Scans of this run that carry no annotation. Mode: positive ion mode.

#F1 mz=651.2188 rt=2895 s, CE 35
strong (>30%): 271.0712 519.2020
medium (5-30%): 433.0718 565.0988
weak (<5%): 475.1061

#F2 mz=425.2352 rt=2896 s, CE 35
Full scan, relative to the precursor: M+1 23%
strong (>30%): 205.1080 407.3582
medium (5-30%): 146.9546 279.1349
weak (<5%): 203.2513 261.2490

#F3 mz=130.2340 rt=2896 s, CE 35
strong (>30%): 83.9586
medium (5-30%): 74.0900 111.9628
weak (<5%): 101.9306

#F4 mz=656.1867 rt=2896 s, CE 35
strong (>30%): 271.0448 272.1813 273.1292 274.0592 522.3060 523.9662
medium (5-30%): 205.8732 276.1905 327.0009 436.0732 518.2252 529.5395 610.1537 637.3682

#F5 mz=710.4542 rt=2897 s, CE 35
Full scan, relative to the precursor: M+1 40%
strong (>30%): 694.2608
medium (5-30%): 429.4028 629.8412 650.3537 693.1436
weak (<5%): 323.0350 411.7880 441.3475 573.5123 676.2474

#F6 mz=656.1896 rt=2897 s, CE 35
strong (>30%): 272.1653 273.1121 274.1294 522.2977 523.3093 524.1440
medium (5-30%): 271.2099 276.0671 331.3129 387.0645 521.1855 570.0879 612.2275 638.5308

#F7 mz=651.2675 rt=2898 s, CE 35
strong (>30%): 271.1208 519.1426
medium (5-30%): 565.1133
weak (<5%): 433.1138 475.0827

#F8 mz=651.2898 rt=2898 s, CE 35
strong (>30%): 271.0072 519.0662
medium (5-30%): 433.0677 565.0170

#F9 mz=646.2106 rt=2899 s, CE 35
strong (>30%): 585.6262

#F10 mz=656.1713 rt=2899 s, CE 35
strong (>30%): 272.1367 273.1849 274.1794 524.1357
medium (5-30%): 271.1742 274.9332 347.8105 434.3140 435.7798 446.4589 522.1737 522.8551 612.3598 638.3313

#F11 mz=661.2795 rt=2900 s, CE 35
strong (>30%): 463.2802 585.8010 625.4605 643.3876
medium (5-30%): 310.9977 383.2663 481.5612 492.2386 513.2921 521.1782 601.0960 602.4503 614.4141 629.5341

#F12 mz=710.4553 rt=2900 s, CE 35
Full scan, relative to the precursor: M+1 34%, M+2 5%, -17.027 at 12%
strong (>30%): 693.8077 694.4478
medium (5-30%): 396.8664 454.4747 577.2242 649.2804 693.0370
weak (<5%): 220.8813 325.0154

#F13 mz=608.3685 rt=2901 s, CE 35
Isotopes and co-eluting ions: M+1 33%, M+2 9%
strong (>30%): 573.1443
medium (5-30%): 191.0405 234.9871 278.9440 366.9753 411.0875 455.0474 572.5178
weak (<5%): 323.0816

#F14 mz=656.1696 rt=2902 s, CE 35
strong (>30%): 271.1028 272.0421 273.0928 274.1569 521.9064 523.0873 524.1854
medium (5-30%): 406.3939 408.1152 477.0233 502.4135 553.5870 568.0646 594.3022

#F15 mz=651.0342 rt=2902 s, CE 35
strong (>30%): 271.0553 519.0838
medium (5-30%): 433.0727 565.1714
weak (<5%): 475.2001

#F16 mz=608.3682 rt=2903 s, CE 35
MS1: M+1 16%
strong (>30%): 572.9949
medium (5-30%): 190.9885 234.9984 278.8151 322.9176 366.9355 411.0899
weak (<5%): 455.1363

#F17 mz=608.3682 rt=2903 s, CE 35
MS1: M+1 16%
strong (>30%): 574.0273
medium (5-30%): 190.9904 192.0532 234.9238 235.9640 278.8363 280.0134 323.9057 368.0844 573.3793
weak (<5%): 367.2664 411.1749 412.0457 456.1237

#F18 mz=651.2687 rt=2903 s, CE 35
strong (>30%): 271.0225 519.0624
medium (5-30%): 433.0675 565.0499
weak (<5%): 475.0001

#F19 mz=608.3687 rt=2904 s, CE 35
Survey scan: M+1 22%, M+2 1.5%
strong (>30%): 574.0551
medium (5-30%): 190.9091 192.0348 235.1805 236.0085 278.8615 368.1832 412.0486 456.1493 573.2099
weak (<5%): 279.8499 367.1381

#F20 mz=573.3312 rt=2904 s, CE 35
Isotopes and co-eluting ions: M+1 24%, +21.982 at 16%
strong (>30%): 249.1115 268.8746 284.9379 347.3195 366.9368 512.8982 558.2296

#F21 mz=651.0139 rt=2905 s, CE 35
strong (>30%): 271.0573 519.1918
medium (5-30%): 433.0474 565.0866
weak (<5%): 475.1337

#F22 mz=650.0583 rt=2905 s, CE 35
strong (>30%): 491.3552 544.9927 618.0970
medium (5-30%): 486.9908

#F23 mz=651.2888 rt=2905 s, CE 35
strong (>30%): 271.0233 519.1172
medium (5-30%): 565.0886
weak (<5%): 433.0735 475.1056

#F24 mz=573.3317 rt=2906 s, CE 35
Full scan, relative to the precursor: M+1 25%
strong (>30%): 235.1579 537.4864
medium (5-30%): 190.9500 199.1398 232.9312 278.8747 322.7288 365.1185 465.4019 541.2381 558.4995

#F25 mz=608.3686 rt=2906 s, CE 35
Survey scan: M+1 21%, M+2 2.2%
strong (>30%): 575.0613
medium (5-30%): 191.0727 193.0398 235.1133 236.2015 237.1387 281.0965 325.0967 369.0425 574.4034
weak (<5%): 192.0764 413.2090 455.8521 532.7885

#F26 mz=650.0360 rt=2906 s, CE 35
strong (>30%): 488.4166 632.1407

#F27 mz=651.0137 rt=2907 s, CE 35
strong (>30%): 271.0451 519.1503
medium (5-30%): 433.0753 565.0175

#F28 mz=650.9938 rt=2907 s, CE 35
strong (>30%): 271.0927 519.1400
medium (5-30%): 565.0384
weak (<5%): 433.0129 475.1370

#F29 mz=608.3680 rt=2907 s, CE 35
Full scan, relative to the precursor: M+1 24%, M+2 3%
strong (>30%): 575.0839
medium (5-30%): 190.9264 193.1097 235.0253 237.0259 281.0608 368.9658 413.0286 574.3393
weak (<5%): 236.1741 324.9150 367.9973 411.2389 457.1165

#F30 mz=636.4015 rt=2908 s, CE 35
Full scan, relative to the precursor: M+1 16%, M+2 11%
strong (>30%): 191.0672 234.9931 279.0252 323.0579 572.6418 573.2745
medium (5-30%): 341.4112 352.2657 367.2399 410.2843 455.1827 530.9670 564.3380 618.2206

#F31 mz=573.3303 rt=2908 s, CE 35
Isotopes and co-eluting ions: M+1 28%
strong (>30%): 189.1560 190.7721 271.1898 280.1714 299.2142 368.0916 456.3463 515.7173 546.5228

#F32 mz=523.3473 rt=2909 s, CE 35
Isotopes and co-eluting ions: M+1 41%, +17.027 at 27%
strong (>30%): 272.1384 273.1504 437.1774
medium (5-30%): 274.1517 275.1254 276.1462 279.1103 435.2388 438.3176 479.1570 490.7294 505.1774

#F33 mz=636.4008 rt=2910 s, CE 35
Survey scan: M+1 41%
strong (>30%): 190.9958 234.9903 279.0325 573.1508
medium (5-30%): 233.0807 283.1233 322.9977 341.1766 353.0342 355.3229 366.8968 410.9568 572.5253 619.2342

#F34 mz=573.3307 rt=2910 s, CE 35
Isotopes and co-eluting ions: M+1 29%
strong (>30%): 190.9173 235.1164 556.1516
medium (5-30%): 271.0213 278.3264 282.2496 295.0260 400.1616 414.1653 521.1808 538.3300 547.0187 557.5314

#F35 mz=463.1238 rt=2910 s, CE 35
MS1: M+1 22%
strong (>30%): 301.1337
medium (5-30%): 175.2259 286.8267 351.2564 418.1157 427.2891 445.1413
weak (<5%): 381.2276

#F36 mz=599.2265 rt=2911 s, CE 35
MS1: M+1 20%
strong (>30%): 271.2801 435.0674 555.3776 556.1811 571.5897 581.5010
medium (5-30%): 253.0118 261.1465 417.1678 453.3878 474.1029 501.3829 509.5232 539.5753

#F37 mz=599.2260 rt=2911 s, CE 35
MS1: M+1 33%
strong (>30%): 417.2737 435.2976 453.1525
medium (5-30%): 193.1292 253.0356 271.1812 455.2097 555.2786

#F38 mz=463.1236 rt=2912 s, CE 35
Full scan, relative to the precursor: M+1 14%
strong (>30%): 301.2515 445.1472
medium (5-30%): 435.2397 436.2664

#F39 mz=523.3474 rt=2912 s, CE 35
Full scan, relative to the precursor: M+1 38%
strong (>30%): 270.9513 272.0678 273.0631 275.1695
medium (5-30%): 274.0356 298.3428 333.3163 365.3074 435.2229 437.2616 475.0153 479.2552 496.3003
weak (<5%): 316.9186

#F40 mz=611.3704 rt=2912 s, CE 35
strong (>30%): 576.0925
medium (5-30%): 191.0044 192.9891 235.8069 237.0261 281.1439 574.0753 575.3229
weak (<5%): 279.1154 326.0748 368.1639 370.0353 455.8949 593.2964

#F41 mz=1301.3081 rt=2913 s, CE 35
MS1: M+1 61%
strong (>30%): 713.6790

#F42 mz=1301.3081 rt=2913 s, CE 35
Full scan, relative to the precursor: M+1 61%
strong (>30%): 650.9375
medium (5-30%): 1117.6138 1126.6191

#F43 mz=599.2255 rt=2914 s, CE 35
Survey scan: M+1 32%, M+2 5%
strong (>30%): 435.1833 436.2394
medium (5-30%): 253.1147 254.1792 271.1258 272.2689 417.1376 418.2021 453.2713 454.1830 456.2767 556.1797
weak (<5%): 410.3394

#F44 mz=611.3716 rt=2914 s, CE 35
strong (>30%): 575.9570
medium (5-30%): 191.0935 193.1081 236.1453 237.2224 280.0898 281.0937 367.8805 593.1357
weak (<5%): 192.0595 279.2483 287.1419 369.1237 370.1709

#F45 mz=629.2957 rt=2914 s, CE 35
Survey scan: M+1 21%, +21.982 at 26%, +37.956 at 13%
strong (>30%): 493.4515 611.2927
medium (5-30%): 333.2662 449.3925 494.5483 524.5070 585.4183 593.7271 612.3529 620.9943
weak (<5%): 205.1941 363.3809 483.5092 548.3511

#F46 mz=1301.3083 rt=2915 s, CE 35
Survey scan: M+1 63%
strong (>30%): 1192.1597 1267.4963 1268.5800

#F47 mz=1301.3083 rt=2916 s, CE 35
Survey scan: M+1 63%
strong (>30%): 385.3625 603.2096 651.4209 1035.1425 1136.6411

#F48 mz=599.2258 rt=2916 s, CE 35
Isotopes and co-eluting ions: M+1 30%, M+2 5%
strong (>30%): 351.1220 417.1352 418.3698 435.2501 438.2253 453.1237 454.4697 480.0269 537.9425
medium (5-30%): 389.1556 392.2303 409.4472

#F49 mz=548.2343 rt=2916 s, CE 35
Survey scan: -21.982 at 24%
strong (>30%): 207.1874 309.2837 367.0417 473.5165 485.2065 515.3866 529.4658 530.3196 531.0567
medium (5-30%): 235.1463 321.3333 341.1077 519.9912 522.4038

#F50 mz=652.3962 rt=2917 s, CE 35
strong (>30%): 271.0706 272.0865 519.2568 520.1387
medium (5-30%): 434.1255 476.1168 566.0267
weak (<5%): 433.1301

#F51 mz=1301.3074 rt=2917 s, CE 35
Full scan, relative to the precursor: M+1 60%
strong (>30%): 801.6266 1037.3395

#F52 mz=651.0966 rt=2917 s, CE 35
strong (>30%): 271.0439 519.0895
medium (5-30%): 565.1125
weak (<5%): 433.0997

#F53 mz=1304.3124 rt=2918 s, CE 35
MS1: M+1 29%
strong (>30%): 874.5769 1133.5685

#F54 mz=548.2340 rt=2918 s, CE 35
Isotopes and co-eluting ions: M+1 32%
strong (>30%): 191.0274 207.1833 416.1479 482.5840 485.3737 498.2561 502.5242 504.3618 529.7519
medium (5-30%): 272.1834 309.1799 366.8350 517.9895 531.4183

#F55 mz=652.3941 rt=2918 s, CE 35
strong (>30%): 271.0507 272.0475 519.2828 520.1130
medium (5-30%): 434.1314 566.1589
weak (<5%): 433.0471 476.1335

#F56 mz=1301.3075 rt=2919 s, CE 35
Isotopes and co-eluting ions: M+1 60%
strong (>30%): 1061.7084 1125.7769 1141.5804

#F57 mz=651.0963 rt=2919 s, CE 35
strong (>30%): 271.0622 519.0649
medium (5-30%): 433.1327 564.9892
weak (<5%): 475.0194

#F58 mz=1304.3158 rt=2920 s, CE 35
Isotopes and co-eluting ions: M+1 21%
strong (>30%): 946.5387 979.6526 1243.3293

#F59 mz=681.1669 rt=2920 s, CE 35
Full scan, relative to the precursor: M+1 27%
strong (>30%): 301.0593 549.0580
medium (5-30%): 286.0804 463.0901 595.1555
weak (<5%): 505.0585

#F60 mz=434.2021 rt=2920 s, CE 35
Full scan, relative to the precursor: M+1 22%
strong (>30%): 271.1302 272.2080
medium (5-30%): 320.2365 390.0298 398.3155 407.4535 417.4248

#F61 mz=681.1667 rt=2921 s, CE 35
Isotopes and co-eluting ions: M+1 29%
strong (>30%): 301.1446 549.1189
medium (5-30%): 286.0944 463.0670 595.0517
weak (<5%): 505.1074

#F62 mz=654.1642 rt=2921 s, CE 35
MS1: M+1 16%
strong (>30%): 271.0790 272.0481 273.1062 274.0877 521.2337 522.1188
medium (5-30%): 436.1661 520.1356 568.2141
weak (<5%): 435.0571 477.2337 478.1661 519.1423

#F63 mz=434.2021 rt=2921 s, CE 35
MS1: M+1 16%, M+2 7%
strong (>30%): 271.1439 272.0902
medium (5-30%): 192.9080 317.3486 353.2690 388.2373 390.3813 406.3577 419.1406
weak (<5%): 314.2075

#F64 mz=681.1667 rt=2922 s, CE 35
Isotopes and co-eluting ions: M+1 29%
strong (>30%): 301.1579 302.0798 549.1104 550.1141
medium (5-30%): 286.0641 595.0314 596.0862
weak (<5%): 258.1281 287.1384 463.0587 464.0411

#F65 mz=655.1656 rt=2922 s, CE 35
strong (>30%): 271.0790 272.0816 273.0824 274.0845 521.1935 522.1613 523.0890
medium (5-30%): 275.1250 435.1990 471.1690 520.0073 569.0949 611.2023 637.2938

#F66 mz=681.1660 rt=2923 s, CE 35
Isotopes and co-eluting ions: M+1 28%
strong (>30%): 301.0909 302.0994 549.0412
medium (5-30%): 286.0609 550.1183 595.0741
weak (<5%): 463.1195 505.0523 596.0399

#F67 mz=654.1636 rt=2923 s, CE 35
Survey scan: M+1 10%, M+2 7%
strong (>30%): 271.0208 272.0261 273.1181 274.0892 521.1080 522.2250
medium (5-30%): 436.0715 520.0974 568.2775
weak (<5%): 434.0259 435.2855 478.1569 519.0821 567.6373

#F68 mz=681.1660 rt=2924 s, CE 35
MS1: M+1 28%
strong (>30%): 301.0710 302.1003 303.0764 550.2742 551.0946
medium (5-30%): 286.1114 287.1498 288.1910 465.1927 507.2057 549.1328 597.0480
weak (<5%): 435.2639 464.4649

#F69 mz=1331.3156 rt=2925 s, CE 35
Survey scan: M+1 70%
strong (>30%): 1313.3804

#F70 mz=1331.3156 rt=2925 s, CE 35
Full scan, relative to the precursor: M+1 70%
strong (>30%): 1295.2115

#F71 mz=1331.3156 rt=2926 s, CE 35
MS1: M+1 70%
strong (>30%): 1216.4935

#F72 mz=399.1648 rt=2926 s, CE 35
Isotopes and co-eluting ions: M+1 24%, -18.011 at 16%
strong (>30%): 126.9819 151.1247 212.9737 231.1275 241.0312 259.2195 335.2386 363.2292 381.3339
medium (5-30%): 192.8699 295.3412 313.3019 337.1659 355.0732

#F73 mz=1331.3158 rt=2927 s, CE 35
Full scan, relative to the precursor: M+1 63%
strong (>30%): 1025.6184 1289.1924

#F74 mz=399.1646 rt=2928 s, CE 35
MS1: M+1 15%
strong (>30%): 151.0789 230.9682 259.1098 276.9713 337.1631 363.2005 381.2520
medium (5-30%): 146.8678 173.0238 235.2707 241.1529 313.3143 335.2859 371.0240

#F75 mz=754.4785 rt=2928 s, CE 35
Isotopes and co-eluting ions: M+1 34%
strong (>30%): 737.2630
medium (5-30%): 353.1397 736.6358
weak (<5%): 265.1180 309.1097 397.1173 649.1371 693.0740

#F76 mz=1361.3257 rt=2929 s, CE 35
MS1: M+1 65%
strong (>30%): 1361.0148

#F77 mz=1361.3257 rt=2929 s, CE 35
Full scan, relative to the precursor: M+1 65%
strong (>30%): 661.2595 1181.2463 1207.3359

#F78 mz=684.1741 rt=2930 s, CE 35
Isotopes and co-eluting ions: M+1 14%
strong (>30%): 301.1718 302.0979 303.1087 304.1583 551.1220 552.1512
medium (5-30%): 286.0716 287.1485 288.1098 465.1050 549.1406 550.1259 597.0335 598.0356

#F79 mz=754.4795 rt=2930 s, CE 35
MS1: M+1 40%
strong (>30%): 737.2645
weak (<5%): 309.1162 353.1801 397.1514 649.1454

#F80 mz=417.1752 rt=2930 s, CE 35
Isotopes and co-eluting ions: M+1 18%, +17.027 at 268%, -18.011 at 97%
strong (>30%): 357.1577 387.1830 389.3619
medium (5-30%): 167.1623 172.8323 195.0808 207.0034 233.0536 235.1758 312.9268 371.1140 375.2063 399.4889 403.3214

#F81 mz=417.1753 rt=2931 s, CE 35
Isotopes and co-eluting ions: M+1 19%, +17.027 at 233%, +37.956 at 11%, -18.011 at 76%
strong (>30%): 387.3060 399.1882
medium (5-30%): 207.1221 233.0652 297.1426 316.9192 333.0909 339.7826 362.9860 370.9306 373.3426 389.0760 400.3952 415.0519

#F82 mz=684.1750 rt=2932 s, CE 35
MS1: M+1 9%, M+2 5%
strong (>30%): 301.0992 302.1068 303.1406 304.1735 551.2337 552.1238
medium (5-30%): 286.0199 287.0159 288.0074 550.0906 598.0840
weak (<5%): 289.1805 466.1519 508.1956

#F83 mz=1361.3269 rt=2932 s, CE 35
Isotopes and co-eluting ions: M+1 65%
strong (>30%): 489.4780 739.8209 1344.2927

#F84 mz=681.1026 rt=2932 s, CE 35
strong (>30%): 301.0917 549.0806
medium (5-30%): 286.0179 595.0034
weak (<5%): 463.2021 505.1443

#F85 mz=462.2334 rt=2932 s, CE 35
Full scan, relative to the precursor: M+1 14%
strong (>30%): 230.8886 249.0610 276.9103 398.9775
medium (5-30%): 133.0012 151.0760 172.9810 174.9118 258.8813 333.2465 371.2688 380.9109 416.4670 444.1425

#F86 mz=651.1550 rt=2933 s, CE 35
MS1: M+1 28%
strong (>30%): 271.0742 519.0869
medium (5-30%): 433.0907 565.0137

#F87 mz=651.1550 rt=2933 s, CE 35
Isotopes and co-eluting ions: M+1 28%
strong (>30%): 271.0836 272.0974 519.0844 520.1188
weak (<5%): 433.0715 434.0999 565.1938 566.1898

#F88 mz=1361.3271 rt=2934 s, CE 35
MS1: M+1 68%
strong (>30%): 995.3270 1080.9158 1287.4929

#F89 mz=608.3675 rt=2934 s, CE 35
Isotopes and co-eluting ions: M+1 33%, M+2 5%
strong (>30%): 201.0210 423.3637 513.4428 573.2021 590.3547 604.2758
medium (5-30%): 269.1427 358.9707 365.0109 544.1086 552.1488 564.3491 580.4676 592.2297

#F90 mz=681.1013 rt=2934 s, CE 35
strong (>30%): 301.0684 549.1721
medium (5-30%): 286.1677 595.0877
weak (<5%): 463.0967 505.1209

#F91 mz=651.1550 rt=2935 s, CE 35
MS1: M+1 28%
strong (>30%): 271.0487 272.1222 519.1041 520.1340
medium (5-30%): 434.1367 566.1230
weak (<5%): 433.0453 476.1968 565.0790 617.0423

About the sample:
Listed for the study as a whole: Petroselinum crispum, blank sample
MS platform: LTQ-FT (Thermo Fisher Scientific)
Sample: organism: Petroselinum crispum; tissue: shoot; treatment: greenhouse grown, 15N labeled; cultivar: Paramount
Project: LC-MS analysis of parsley
